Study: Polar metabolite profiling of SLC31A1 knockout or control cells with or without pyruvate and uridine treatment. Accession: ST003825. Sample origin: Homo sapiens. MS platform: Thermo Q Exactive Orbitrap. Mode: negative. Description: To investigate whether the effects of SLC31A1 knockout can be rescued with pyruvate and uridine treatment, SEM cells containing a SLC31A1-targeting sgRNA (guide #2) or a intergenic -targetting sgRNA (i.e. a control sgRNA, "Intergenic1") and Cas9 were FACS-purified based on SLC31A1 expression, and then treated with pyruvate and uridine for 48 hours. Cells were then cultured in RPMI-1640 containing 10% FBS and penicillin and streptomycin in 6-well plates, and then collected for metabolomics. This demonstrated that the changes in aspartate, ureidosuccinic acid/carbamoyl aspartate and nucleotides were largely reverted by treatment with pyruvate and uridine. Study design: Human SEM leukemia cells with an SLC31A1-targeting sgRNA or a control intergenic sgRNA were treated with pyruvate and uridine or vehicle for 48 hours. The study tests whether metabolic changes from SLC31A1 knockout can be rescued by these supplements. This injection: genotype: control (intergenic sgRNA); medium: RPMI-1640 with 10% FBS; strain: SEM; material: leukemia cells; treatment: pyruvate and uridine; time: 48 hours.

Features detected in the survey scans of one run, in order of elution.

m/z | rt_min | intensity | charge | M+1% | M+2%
229.986 | 1.57 | 9.6e4 | - | - | -
279.233 | 1.57 | 8.8e4 | - | - | -
408.981 | 1.59 | 7.1e5 | 1 | 21 | 22
274.003 | 1.59 | 1.5e5 | - | - | -
868.578 | 1.60 | 4.7e5 | 1 | 62 | -
870.593 | 1.60 | 4.6e5 | 1 | 56 | -
212.002 | 1.60 | 4.1e5 | - | - | -
842.563 | 1.60 | 3.4e5 | 1 | 46 | -
798.254 | 1.60 | 2.4e5 | - | - | -
749.538 | 1.60 | 1.6e5 | - | - | -
388.061 | 1.60 | 1.4e5 | - | - | -
226.009 | 1.60 | 1.4e5 | - | - | -
854.598 | 1.60 | 1.2e5 | - | - | -
150.015 | 1.60 | 1.1e5 | - | - | -
316.011 | 1.60 | 9.2e4 | - | - | -
126.020 | 1.60 | 9.1e4 | - | - | -
225.928 | 1.60 | 8.3e4 | - | - | -
123.009 | 1.60 | 7.6e4 | - | - | -
293.176 | 1.62 | 1.6e6 | 1 | 16 | -
383.006 | 1.62 | 1.6e5 | - | - | -
239.129 | 1.62 | 1.1e5 | - | - | -
309.171 | 1.62 | 7.7e5 | 1 | 14 | -
792.544 | 1.62 | 6.3e5 | - | - | -
818.560 | 1.62 | 4.9e5 | 1 | 48 | -
699.501 | 1.62 | 8.2e4 | - | - | -
233.155 | 1.64 | 9.7e4 | - | - | -
846.594 | 1.65 | 8.8e5 | - | - | -
135.030 | 1.65 | 5.9e5 | - | - | -
223.134 | 1.65 | 9.3e4 | - | - | -
153.990 | 1.65 | 8.8e4 | - | - | -
112.988 | 1.67 | 1.7e5 | - | - | -
223.028 | 1.67 | 1.0e5 | - | - | -
116.035 | 1.67 | 8.9e4 | - | - | -
258.008 | 1.69 | 1.1e5 | - | - | -
793.548 | 1.70 | 2.6e5 | 1 | 64 | -
844.578 | 1.70 | 2.4e5 | 1 | 45 | -
872.606 | 1.70 | 1.6e5 | - | - | -
860.616 | 1.70 | 1.2e5 | - | - | -
828.580 | 1.70 | 9.3e4 | - | - | -
763.566 | 1.72 | 5.5e5 | 1 | 40 | 14
847.597 | 1.72 | 4.4e5 | - | - | -
378.807 | 1.74 | 8.7e4 | - | - | -
820.576 | 1.75 | 1.4e6 | 1 | 50 | 16
257.981 | 1.75 | 2.7e5 | - | - | -
498.289 | 1.75 | 1.7e5 | 1 | 33 | -
269.139 | 1.75 | 1.3e5 | - | - | -
129.031 | 1.75 | 1.1e5 | - | - | -
806.560 | 1.75 | 1.0e5 | - | - | -
873.612 | 1.75 | 9.3e4 | - | - | -
888.573 | 1.75 | 8.4e4 | - | - | -
154.995 | 1.75 | 7.6e4 | - | - | -
94.114 | 1.75 | 7.5e4 | - | - | -
456.968 | 1.77 | 2.7e5 | - | - | -
379.032 | 1.77 | 3.2e5 | - | - | -
584.359 | 1.79 | 1.3e5 | 1 | 35 | -
848.609 | 1.80 | 4.5e5 | - | - | -
290.991 | 1.80 | 1.6e5 | - | - | -
806.596 | 1.80 | 1.1e5 | 1 | 58 | -
106.996 | 1.80 | 1.0e5 | - | - | -
716.527 | 1.80 | 9.1e4 | - | - | -
114.020 | 1.80 | 8.3e4 | - | - | -
778.570 | 1.80 | 7.9e4 | - | - | -
394.007 | 1.80 | 7.7e4 | - | - | -
336.014 | 1.82 | 1.8e5 | - | - | -
378.942 | 1.82 | 1.3e5 | - | - | -
423.223 | 1.82 | 1.1e5 | - | - | -
556.327 | 1.82 | 7.3e4 | - | - | -
750.551 | 1.82 | 3.5e5 | 1 | 57 | 21
226.029 | 1.82 | 1.4e5 | - | - | -
379.198 | 1.82 | 1.2e5 | - | - | -
173.009 | 1.82 | 1.0e5 | - | - | -
760.519 | 1.82 | 8.1e4 | - | - | -
874.622 | 1.82 | 7.6e4 | - | - | -
851.006 | 1.82 | 7.5e4 | - | - | -
422.920 | 1.84 | 1.3e5 | - | - | -
379.072 | 1.84 | 1.3e5 | - | - | -
337.012 | 1.84 | 1.2e5 | - | - | -
486.941 | 1.84 | 7.4e4 | - | - | -
456.973 | 1.85 | 4.9e5 | 1 | 26 | 40
305.019 | 1.85 | 2.3e5 | - | - | -
393.022 | 1.85 | 2.1e5 | - | - | -
108.003 | 1.85 | 1.9e5 | - | - | -
152.985 | 1.85 | 1.6e5 | - | - | -
503.973 | 1.85 | 1.6e5 | - | - | -
251.483 | 1.85 | 1.3e5 | - | - | -
164.018 | 1.85 | 1.3e5 | - | - | -
94.114 | 1.85 | 1.2e5 | - | - | -
351.005 | 1.85 | 1.2e5 | - | - | -
289.024 | 1.85 | 1.1e5 | - | - | -
850.615 | 1.85 | 8.9e4 | - | - | -
229.986 | 1.85 | 8.5e4 | - | - | -
134.047 | 1.85 | 8.3e4 | - | - | -
832.988 | 1.85 | 7.5e4 | - | - | -
278.983 | 1.85 | 7.4e4 | - | - | -
349.978 | 1.86 | 2.9e5 | - | - | -
332.974 | 1.86 | 1.5e5 | - | - | -
551.959 | 1.86 | 1.1e5 | - | - | -
639.901 | 1.86 | 9.7e4 | - | - | -
153.992 | 1.87 | 1.8e5 | - | - | -
506.979 | 1.87 | 1.5e5 | - | - | -
768.556 | 1.87 | 1.2e5 | - | - | -
236.484 | 1.87 | 9.8e4 | - | - | -
277.181 | 1.87 | 8.4e4 | - | - | -
426.988 | 1.89 | 1.6e5 | - | - | -
350.985 | 1.89 | 2.2e5 | - | - | -
156.001 | 1.89 | 1.2e5 | - | - | -
423.044 | 1.91 | 3.0e5 | - | - | -
135.030 | 1.92 | 5.8e5 | - | - | -
205.160 | 1.92 | 1.7e5 | - | - | -
108.004 | 1.92 | 1.3e5 | - | - | -
416.948 | 1.92 | 8.6e4 | - | - | -
378.812 | 1.94 | 1.1e5 | - | - | -
770.060 | 1.94 | 2.9e5 | - | - | -
849.613 | 1.94 | 2.6e5 | - | - | -
123.015 | 1.94 | 1.7e5 | - | - | -
210.041 | 1.94 | 1.4e5 | - | - | -
352.982 | 1.94 | 1.4e5 | - | - | -
185.155 | 1.94 | 1.3e5 | - | - | -
745.562 | 1.94 | 1.1e5 | - | - | -
354.963 | 1.94 | 9.6e4 | - | - | -
154.996 | 1.94 | 9.1e4 | - | - | -
116.035 | 1.94 | 9.0e4 | - | - | -
94.114 | 1.94 | 8.8e4 | - | - | -
321.001 | 1.94 | 7.8e4 | - | - | -
171.139 | 1.97 | 6.5e5 | 1 | 10 | -
124.023 | 1.97 | 1.0e5 | - | - | -
134.047 | 1.97 | 8.2e4 | - | - | -
213.186 | 1.97 | 7.4e4 | - | - | -
350.015 | 1.99 | 1.5e5 | - | - | -
138.002 | 1.99 | 4.5e5 | - | - | -
140.018 | 1.99 | 1.1e5 | - | - | -
288.045 | 1.99 | 7.7e4 | - | - | -
213.150 | 1.99 | 7.4e4 | - | - | -
423.021 | 2.02 | 1.5e5 | - | - | -
183.139 | 2.02 | 9.1e4 | - | - | -
422.766 | 2.02 | 7.4e4 | - | - | -
192.049 | 2.04 | 1.2e6 | 1 | 11 | -
333.092 | 2.04 | 8.4e5 | 1 | 19 | -
289.102 | 2.04 | 2.7e5 | 1 | 17 | -
212.012 | 2.04 | 2.4e5 | - | - | -
185.082 | 2.04 | 9.7e4 | - | - | -
438.991 | 2.04 | 9.3e4 | - | - | -
176.028 | 2.04 | 8.9e4 | - | - | -
177.092 | 2.04 | 8.4e4 | - | - | -
214.009 | 2.04 | 8.4e4 | - | - | -
221.082 | 2.04 | 8.2e4 | - | - | -
279.045 | 2.06 | 4.8e5 | - | - | -
209.009 | 2.07 | 3.0e5 | - | - | -
272.050 | 2.07 | 1.0e5 | - | - | -
771.062 | 2.07 | 1.0e5 | - | - | -
185.118 | 2.07 | 9.1e4 | - | - | -
348.047 | 2.09 | 1.1e5 | - | - | -
143.108 | 2.09 | 1.1e6 | 1 | 10 | -
197.996 | 2.09 | 2.1e5 | - | - | -
378.023 | 2.09 | 2.0e5 | - | - | -
323.035 | 2.09 | 1.7e5 | - | - | -
280.048 | 2.09 | 8.2e4 | - | - | -
457.054 | 2.11 | 3.6e5 | 1 | 31 | 12
295.898 | 2.11 | 2.0e5 | - | - | -
413.064 | 2.11 | 8.4e4 | - | - | -
242.176 | 2.12 | 1.3e6 | 1 | 16 | -
347.054 | 2.12 | 5.8e5 | - | - | -
268.073 | 2.12 | 3.7e5 | 1 | 17 | -
272.063 | 2.12 | 2.9e5 | 1 | 14 | 23
744.558 | 2.12 | 2.3e5 | - | - | -
254.052 | 2.12 | 1.2e5 | - | - | -
211.134 | 2.12 | 7.4e4 | - | - | -
366.064 | 2.14 | 9.2e4 | - | - | -
147.020 | 2.14 | 1.2e6 | - | - | -
393.982 | 2.14 | 1.9e5 | - | - | -
284.050 | 2.14 | 8.3e4 | - | - | -
168.984 | 2.14 | 7.9e4 | - | - | -
570.041 | 2.16 | 2.7e5 | 1 | 26 | -
448.307 | 2.16 | 1.6e5 | 1 | 27 | -
178.983 | 2.17 | 1.9e5 | - | - | -
182.038 | 2.17 | 1.5e5 | - | - | -
153.023 | 2.17 | 1.4e5 | - | - | -
123.010 | 2.17 | 1.2e5 | - | - | -
151.010 | 2.17 | 1.2e5 | - | - | -
318.985 | 2.17 | 1.0e5 | - | - | -
149.097 | 2.17 | 8.2e4 | - | - | -
668.970 | 2.17 | 8.2e4 | 1 | 47 | -
154.005 | 2.17 | 8.1e4 | - | - | -
362.046 | 2.17 | 7.8e4 | - | - | -
141.092 | 2.17 | 7.7e4 | - | - | -
129.092 | 2.19 | 1.0e6 | - | - | -
648.986 | 2.19 | 6.5e5 | - | - | -
228.161 | 2.19 | 2.3e5 | - | - | -
185.987 | 2.19 | 1.2e5 | - | - | -
149.042 | 2.19 | 1.2e5 | - | - | -
201.982 | 2.19 | 1.1e5 | - | - | -
561.970 | 2.19 | 1.0e5 | - | - | -
99.020 | 2.19 | 9.3e4 | - | - | -
150.998 | 2.19 | 7.7e4 | - | - | -
277.029 | 2.22 | 7.0e5 | - | - | -
199.010 | 2.22 | 1.2e5 | - | - | -
207.012 | 2.22 | 1.2e5 | - | - | -
148.945 | 2.22 | 1.2e5 | - | - | -
449.048 | 2.22 | 9.9e4 | - | - | -
146.025 | 2.22 | 9.7e4 | - | - | -
275.067 | 2.22 | 8.6e4 | - | - | -
154.087 | 2.22 | 7.7e4 | - | - | -
154.996 | 2.22 | 7.4e4 | - | - | -
199.976 | 2.24 | 1.5e6 | - | - | -
126.996 | 2.24 | 1.1e6 | 1 | 7 | 33
236.002 | 2.24 | 8.6e5 | 1 | 12 | 5
192.013 | 2.24 | 6.1e5 | - | - | -
182.046 | 2.24 | 5.9e5 | - | - | -
503.981 | 2.24 | 5.9e5 | 1 | 32 | -
135.030 | 2.24 | 5.8e5 | - | - | -
201.973 | 2.24 | 4.9e5 | - | - | -
197.013 | 2.24 | 4.3e5 | - | - | -
279.992 | 2.24 | 3.3e5 | - | - | -
171.103 | 2.24 | 3.0e5 | - | - | -
206.004 | 2.24 | 2.1e5 | - | - | -
649.989 | 2.24 | 1.6e5 | - | - | -
703.999 | 2.24 | 1.5e5 | - | - | -
176.035 | 2.24 | 1.3e5 | - | - | -
482.254 | 2.24 | 9.4e4 | - | - | -
527.034 | 2.24 | 8.1e4 | - | - | -
130.095 | 2.24 | 8.1e4 | - | - | -
255.060 | 2.24 | 7.8e4 | - | - | -
125.988 | 2.27 | 1.4e6 | 1 | 6 | 40
141.983 | 2.27 | 4.5e5 | - | - | -
178.984 | 2.27 | 3.7e5 | - | - | -
179.056 | 2.27 | 1.8e5 | - | - | -
150.043 | 2.27 | 1.7e5 | - | - | -
123.010 | 2.27 | 1.5e5 | - | - | -
143.980 | 2.27 | 1.2e5 | - | - | -
163.077 | 2.27 | 1.2e5 | - | - | -
201.113 | 2.27 | 1.0e5 | - | - | -
138.056 | 2.27 | 1.0e5 | - | - | -
334.050 | 2.27 | 9.6e4 | - | - | -
163.985 | 2.27 | 7.9e4 | - | - | -
302.991 | 2.27 | 7.6e4 | - | - | -
515.981 | 2.29 | 2.7e5 | 1 | 25 | 15
285.995 | 2.29 | 1.2e5 | - | - | -
229.023 | 2.29 | 9.9e4 | - | - | -
677.056 | 2.29 | 7.9e4 | - | - | -
661.058 | 2.29 | 1.4e6 | 1 | 31 | 14
475.111 | 2.29 | 1.3e6 | 1 | 25 | 6
177.031 | 2.29 | 1.2e6 | 1 | 9 | -
115.076 | 2.29 | 9.9e5 | - | - | -
136.054 | 2.29 | 7.5e5 | - | - | -
107.061 | 2.29 | 7.1e5 | - | - | -
179.000 | 2.29 | 3.3e5 | - | - | -
148.988 | 2.29 | 3.1e5 | - | - | -
253.047 | 2.29 | 2.4e5 | - | - | -
257.981 | 2.29 | 2.2e5 | - | - | -
137.024 | 2.29 | 2.2e5 | - | - | -
167.046 | 2.29 | 2.1e5 | - | - | -
259.034 | 2.29 | 2.1e5 | - | - | -
518.051 | 2.29 | 2.0e5 | - | - | -
200.979 | 2.29 | 1.6e5 | - | - | -
105.046 | 2.29 | 1.5e5 | - | - | -
683.042 | 2.29 | 1.2e5 | - | - | -
584.110 | 2.29 | 1.1e5 | - | - | -
139.051 | 2.29 | 1.1e5 | - | - | -
347.018 | 2.29 | 1.0e5 | - | - | -
150.020 | 2.29 | 9.8e4 | - | - | -
173.018 | 2.29 | 9.4e4 | - | - | -
491.106 | 2.29 | 8.9e4 | - | - | -
312.996 | 2.29 | 8.7e4 | - | - | -
179.017 | 2.29 | 7.5e4 | - | - | -
267.099 | 2.29 | 7.5e4 | - | - | -
385.035 | 2.31 | 1.5e5 | - | - | -
396.034 | 2.31 | 9.9e4 | - | - | -
133.041 | 2.32 | 5.8e5 | - | - | -
497.093 | 2.32 | 2.3e5 | 1 | 33 | -
157.087 | 2.32 | 1.7e5 | - | - | -
117.046 | 2.32 | 1.6e5 | - | - | -
173.118 | 2.32 | 1.6e5 | - | - | -
134.049 | 2.32 | 1.5e5 | - | - | -
140.035 | 2.32 | 1.2e5 | - | - | -
183.103 | 2.32 | 1.2e5 | - | - | -
392.056 | 2.32 | 1.1e5 | - | - | -
421.017 | 2.32 | 9.6e4 | - | - | -
119.025 | 2.32 | 9.2e4 | - | - | -
254.698 | 2.32 | 8.4e4 | - | - | -
182.987 | 2.34 | 7.0e5 | - | - | -
135.099 | 2.34 | 1.9e5 | - | - | -
290.990 | 2.34 | 1.6e5 | - | - | -
95.025 | 2.34 | 8.6e4 | - | - | -
152.035 | 2.34 | 8.6e4 | - | - | -
383.977 | 2.36 | 1.2e5 | - | - | -
135.062 | 2.37 | 4.9e5 | - | - | -
483.023 | 2.37 | 1.8e5 | - | - | -
148.946 | 2.37 | 1.5e5 | - | - | -
112.040 | 2.37 | 1.0e5 | - | - | -
886.559 | 2.37 | 9.6e4 | - | - | -
337.992 | 2.37 | 9.1e4 | - | - | -
173.009 | 2.37 | 8.5e4 | - | - | -
410.960 | 2.37 | 8.1e4 | - | - | -
178.984 | 2.39 | 3.5e5 | - | - | -
93.035 | 2.39 | 2.6e5 | - | - | -
413.942 | 2.39 | 1.7e5 | - | - | -
196.007 | 2.39 | 9.1e4 | - | - | -
547.077 | 2.39 | 8.5e4 | - | - | -
822.583 | 2.39 | 7.5e4 | - | - | -
364.990 | 2.41 | 2.1e5 | - | - | -
149.042 | 2.42 | 1.2e5 | - | - | -
146.025 | 2.42 | 9.6e4 | - | - | -
147.057 | 2.44 | 1.0e6 | - | - | -
122.003 | 2.44 | 7.1e5 | - | - | -
135.051 | 2.44 | 3.6e5 | - | - | -
148.988 | 2.44 | 3.6e5 | - | - | -
380.056 | 2.44 | 2.0e5 | - | - | -
605.971 | 2.44 | 1.3e5 | - | - | -
116.014 | 2.44 | 8.5e4 | - | - | -
94.030 | 2.44 | 8.4e4 | - | - | -
348.047 | 2.44 | 7.9e4 | - | - | -
199.098 | 2.44 | 7.6e4 | - | - | -
194.007 | 2.44 | 7.3e4 | - | - | -
261.937 | 2.47 | 6.2e5 | 1 | 10 | -
148.985 | 2.47 | 1.6e5 | - | - | -
192.067 | 2.47 | 1.6e5 | - | - | -
210.023 | 2.47 | 1.3e5 | - | - | -
119.025 | 2.47 | 1.1e5 | - | - | -
89.027 | 2.47 | 9.7e4 | - | - | -
419.003 | 2.47 | 9.2e4 | - | - | -
114.020 | 2.47 | 8.5e4 | - | - | -
145.051 | 2.47 | 8.4e4 | - | - | -
182.038 | 2.47 | 8.3e4 | - | - | -
137.072 | 2.47 | 7.9e4 | - | - | -
154.088 | 2.47 | 7.7e4 | - | - | -
185.987 | 2.47 | 7.4e4 | - | - | -
126.012 | 2.49 | 7.0e5 | - | - | -
178.984 | 2.49 | 3.8e5 | - | - | -
128.009 | 2.49 | 2.2e5 | - | - | -
143.071 | 2.49 | 1.2e5 | - | - | -
168.013 | 2.49 | 1.2e5 | - | - | -
86.025 | 2.49 | 7.7e4 | - | - | -
222.972 | 2.49 | 7.6e4 | - | - | -
113.024 | 2.52 | 6.3e5 | - | - | -
310.003 | 2.52 | 3.2e5 | - | - | -
178.929 | 2.52 | 1.7e5 | - | - | -
348.978 | 2.52 | 1.1e5 | - | - | -
384.964 | 2.52 | 9.0e4 | - | - | -
142.999 | 2.52 | 8.5e4 | - | - | -
411.038 | 2.52 | 8.1e4 | - | - | -
126.905 | 2.52 | 8.0e4 | - | - | -
179.000 | 2.54 | 4.2e5 | - | - | -
171.005 | 2.54 | 3.8e5 | - | - | -
193.062 | 2.54 | 3.3e5 | - | - | -
173.002 | 2.54 | 1.6e5 | - | - | -
272.050 | 2.54 | 9.7e4 | - | - | -
468.953 | 2.56 | 2.6e5 | - | - | -
83.014 | 2.57 | 9.7e5 | - | - | -
149.994 | 2.57 | 3.8e5 | - | - | -
137.036 | 2.57 | 3.4e5 | - | - | -
277.083 | 2.57 | 8.9e4 | - | - | -
266.013 | 2.57 | 7.8e4 | - | - | -
260.050 | 2.57 | 7.7e4 | - | - | -
588.051 | 2.59 | 9.0e4 | 1 | 23 | -
91.022 | 2.59 | 3.8e5 | - | - | -
247.072 | 2.59 | 1.7e5 | - | - | -
88.988 | 2.59 | 1.3e5 | - | - | -
171.066 | 2.59 | 1.1e5 | - | - | -
211.025 | 2.59 | 8.5e4 | - | - | -
241.120 | 2.59 | 8.4e4 | - | - | -
114.056 | 2.59 | 8.0e4 | - | - | -
745.561 | 2.59 | 7.7e4 | - | - | -
148.988 | 2.62 | 3.8e5 | - | - | -
219.078 | 2.62 | 1.5e5 | - | - | -
174.997 | 2.62 | 1.4e5 | - | - | -
163.985 | 2.62 | 1.3e5 | - | - | -
204.051 | 2.62 | 1.1e5 | - | - | -
96.009 | 2.62 | 8.7e4 | - | - | -
180.012 | 2.62 | 8.6e4 | - | - | -
163.051 | 2.64 | 3.6e5 | - | - | -
115.040 | 2.64 | 2.8e5 | - | - | -
194.006 | 2.64 | 9.3e4 | - | - | -
179.000 | 2.67 | 4.1e5 | - | - | -
149.000 | 2.67 | 4.0e5 | - | - | -
148.023 | 2.67 | 2.4e5 | - | - | -
135.061 | 2.67 | 2.2e5 | - | - | -
135.002 | 2.67 | 1.8e5 | - | - | -
150.044 | 2.67 | 1.1e5 | - | - | -
145.051 | 2.67 | 9.5e4 | - | - | -
265.029 | 2.69 | 1.5e5 | - | - | -
522.082 | 2.69 | 8.2e4 | - | - | -
101.061 | 2.69 | 4.7e5 | - | - | -
533.992 | 2.69 | 4.1e5 | - | - | -
144.030 | 2.69 | 3.4e5 | - | - | -
149.991 | 2.69 | 2.2e5 | - | - | -
130.017 | 2.69 | 1.5e5 | - | - | -
89.027 | 2.69 | 1.4e5 | - | - | -
135.015 | 2.69 | 1.2e5 | - | - | -
548.060 | 2.69 | 1.1e5 | - | - | -
847.006 | 2.69 | 1.1e5 | - | - | -
71.890 | 2.69 | 8.6e4 | - | - | -
297.025 | 2.69 | 8.3e4 | - | - | -
219.969 | 2.69 | 8.0e4 | - | - | -
87.045 | 2.69 | 7.7e4 | - | - | -
195.004 | 2.72 | 7.8e5 | - | - | -
123.056 | 2.72 | 3.3e5 | - | - | -
165.997 | 2.72 | 3.0e5 | - | - | -
84.009 | 2.72 | 2.2e5 | - | - | -
224.986 | 2.72 | 1.2e5 | - | - | -
108.004 | 2.72 | 1.2e5 | - | - | -
